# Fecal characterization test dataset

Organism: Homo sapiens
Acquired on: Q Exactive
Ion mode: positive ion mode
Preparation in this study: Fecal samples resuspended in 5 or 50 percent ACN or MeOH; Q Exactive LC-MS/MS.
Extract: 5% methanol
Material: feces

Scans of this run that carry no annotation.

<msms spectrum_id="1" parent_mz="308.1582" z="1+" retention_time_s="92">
<mz_array>81.9274 118.0865 124.0389 138.0529 146.0600 162.0549 183.8172 195.0743 211.1049 219.9704 221.1263 237.9791 279.9907 308.1588</mz_array>
<intensity_array>6 6 7 11 9 8 7 31 10 9 9 8 29 100</intensity_array>
</msms>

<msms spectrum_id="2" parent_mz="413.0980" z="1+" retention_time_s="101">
<mz_array>153.0552 160.0391 161.0469 162.0547 303.0760 307.0688 321.0866 321.1249 322.0894 349.0803 367.0923 395.0901</mz_array>
<intensity_array>2 8 4 16 4 4 100 4 7 19 53 3</intensity_array>
</msms>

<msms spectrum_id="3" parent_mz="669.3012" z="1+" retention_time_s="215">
<mz_array>69.9332 70.0655 72.0811 86.0968 90.9361 120.0808 145.0285 149.0598 167.0697 177.0544 201.0552 205.0472 206.0499 209.0811 233.1784 541.3086 623.3795</mz_array>
<intensity_array>3 4 3 4 3 4 24 5 4 62 4 100 3 14 3 3 3</intensity_array>
</msms>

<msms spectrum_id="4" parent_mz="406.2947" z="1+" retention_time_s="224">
<mz_array>81.0702 93.0700 95.0859 109.0648 109.1016 119.0857 121.1012 123.0805 133.1010 145.1019 157.1018 159.1173 161.1337 175.1125 199.1482 353.2502 388.2852 406.2987</mz_array>
<intensity_array>6 6 10 3 3 4 4 3 6 6 9 7 3 3 3 8 32 100</intensity_array>
</msms>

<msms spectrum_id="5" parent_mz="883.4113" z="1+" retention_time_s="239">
<mz_array>72.0811 137.0597 201.0545 250.1433 256.0602 267.1702 291.0650 298.1070 315.1336 323.0912 324.0944 422.1587 439.1862 493.1956 589.2552 617.2461</mz_array>
<intensity_array>12 22 14 12 12 4 16 14 13 100 9 14 17 4 3 7</intensity_array>
</msms>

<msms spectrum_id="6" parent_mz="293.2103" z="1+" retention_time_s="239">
<mz_array>67.0546 71.0858 81.0700 93.0698 95.0491 95.0855 105.0699 107.0854 109.1010 119.0856 133.1011 137.0598 149.0961 151.1117 163.1119 177.1273 275.1993 293.2085</mz_array>
<intensity_array>12 11 19 17 29 21 10 12 11 14 11 12 12 100 12 11 24 69</intensity_array>
</msms>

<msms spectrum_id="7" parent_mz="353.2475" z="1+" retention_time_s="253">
<mz_array>81.0701 95.0855 107.0855 119.0856 137.0597 145.1011 157.1012 159.1168 169.1011 183.1169 197.1325 199.1484 211.1483 225.1637 227.1433 271.1693 317.2265 335.2367</mz_array>
<intensity_array>30 28 23 24 22 26 39 35 21 23 30 21 47 30 22 25 27 100</intensity_array>
</msms>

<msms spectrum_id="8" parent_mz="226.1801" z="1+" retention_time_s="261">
<mz_array>67.0546 69.0702 81.0702 83.0856 93.0699 95.0855 97.1012 107.0856 109.1014 143.0855 145.1013 157.1010 163.1483 169.1011 180.1750 183.1165 208.1693 226.1835</mz_array>
<intensity_array>32 47 68 47 33 49 29 33 34 32 34 34 58 44 100 54 18 99</intensity_array>
</msms>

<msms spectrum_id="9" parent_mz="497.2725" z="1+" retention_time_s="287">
<mz_array>74.8768 75.0668 81.0699 95.0856 109.1013 124.0430 136.0620 159.1161 255.2108 402.8157 497.2693</mz_array>
<intensity_array>7 7 7 10 9 18 12 7 9 8 100</intensity_array>
</msms>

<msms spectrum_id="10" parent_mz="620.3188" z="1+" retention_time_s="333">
<mz_array>230.0423 231.0454 413.2664 620.3187</mz_array>
<intensity_array>100 5 13 13</intensity_array>
</msms>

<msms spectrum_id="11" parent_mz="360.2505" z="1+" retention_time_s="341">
<mz_array>67.0546 81.0699 93.0697 95.0856 109.1009 133.1013 135.1168 148.1200 151.0748 161.1323 175.1481 176.1512 219.8104 341.2088 342.2127 360.2525</mz_array>
<intensity_array>3 4 3 4 3 3 3 4 2 4 2 2 2 4 4 100</intensity_array>
</msms>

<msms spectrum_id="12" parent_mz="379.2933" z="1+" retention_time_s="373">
<mz_array>62.9066 69.0701 145.1006 175.1469 311.1791 379.2916</mz_array>
<intensity_array>3 2 2 3 3 100</intensity_array>
</msms>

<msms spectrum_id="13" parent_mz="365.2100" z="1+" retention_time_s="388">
<mz_array>62.9821 347.1954 347.2585 365.2065</mz_array>
<intensity_array>13 23 74 100</intensity_array>
</msms>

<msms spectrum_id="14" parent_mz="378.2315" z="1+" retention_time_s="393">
<mz_array>123.0444 149.0599 163.0755 243.0902 261.1008 319.1942 337.2048 338.2076 355.1716 355.2156 356.2180 359.2575 378.2305</mz_array>
<intensity_array>2 5 3 8 2 42 100 9 2 65 7 2 3</intensity_array>
</msms>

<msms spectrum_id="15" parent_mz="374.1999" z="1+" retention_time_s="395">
<mz_array>106.0498 333.1734 334.1758 351.1843 352.1876 369.1943</mz_array>
<intensity_array>2 53 3 100 11 26</intensity_array>
</msms>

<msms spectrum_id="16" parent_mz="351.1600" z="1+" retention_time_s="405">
<mz_array>61.9918 93.9734 349.1447 351.1627</mz_array>
<intensity_array>4 4 10 100</intensity_array>
</msms>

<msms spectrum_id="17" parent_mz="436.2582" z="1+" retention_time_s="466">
<mz_array>90.9767 112.9995 169.0254 287.1974 436.2585</mz_array>
<intensity_array>6 12 10 71 100</intensity_array>
</msms>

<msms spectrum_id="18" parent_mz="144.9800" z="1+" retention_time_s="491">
<mz_array>62.9294 103.9555 121.9661 144.9822</mz_array>
<intensity_array>20 10 100 5</intensity_array>
</msms>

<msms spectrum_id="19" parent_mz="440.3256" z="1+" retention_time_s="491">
<mz_array>158.0337 182.2242 305.2810 440.3259</mz_array>
<intensity_array>14 2 15 100</intensity_array>
</msms>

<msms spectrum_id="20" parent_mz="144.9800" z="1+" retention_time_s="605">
<mz_array>62.9295 103.9552 121.9661 138.1148</mz_array>
<intensity_array>25 12 100 3</intensity_array>
</msms>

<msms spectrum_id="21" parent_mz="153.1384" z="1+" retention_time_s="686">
<mz_array>56.0504 88.0043 89.0019 97.0095 98.0072 100.0141 101.0110 117.9593 120.9550 126.0663 153.1386</mz_array>
<intensity_array>4 16 30 17 27 8 18 5 4 4 100</intensity_array>
</msms>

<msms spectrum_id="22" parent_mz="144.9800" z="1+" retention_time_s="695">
<mz_array>62.9294 103.9553 121.9661 144.9821</mz_array>
<intensity_array>22 12 100 6</intensity_array>
</msms>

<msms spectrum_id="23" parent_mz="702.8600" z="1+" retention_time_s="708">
<mz_array>90.9766 158.9640 226.9515 294.9384 362.9270</mz_array>
<intensity_array>58 57 100 3 13</intensity_array>
</msms>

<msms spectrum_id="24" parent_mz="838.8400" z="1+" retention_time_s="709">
<mz_array>78.9440 90.9765 99.1323 158.9640 226.9292 226.9514 294.9391 362.9263 430.9132 526.7261 610.1725 786.5470</mz_array>
<intensity_array>3 49 3 55 4 100 5 20 13 4 3 3</intensity_array>
</msms>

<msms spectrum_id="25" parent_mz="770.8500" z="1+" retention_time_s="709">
<mz_array>57.9787 90.9766 158.9639 226.9515 279.9902 357.9713 362.9264 413.1935</mz_array>
<intensity_array>2 45 49 100 3 3 18 3</intensity_array>
</msms>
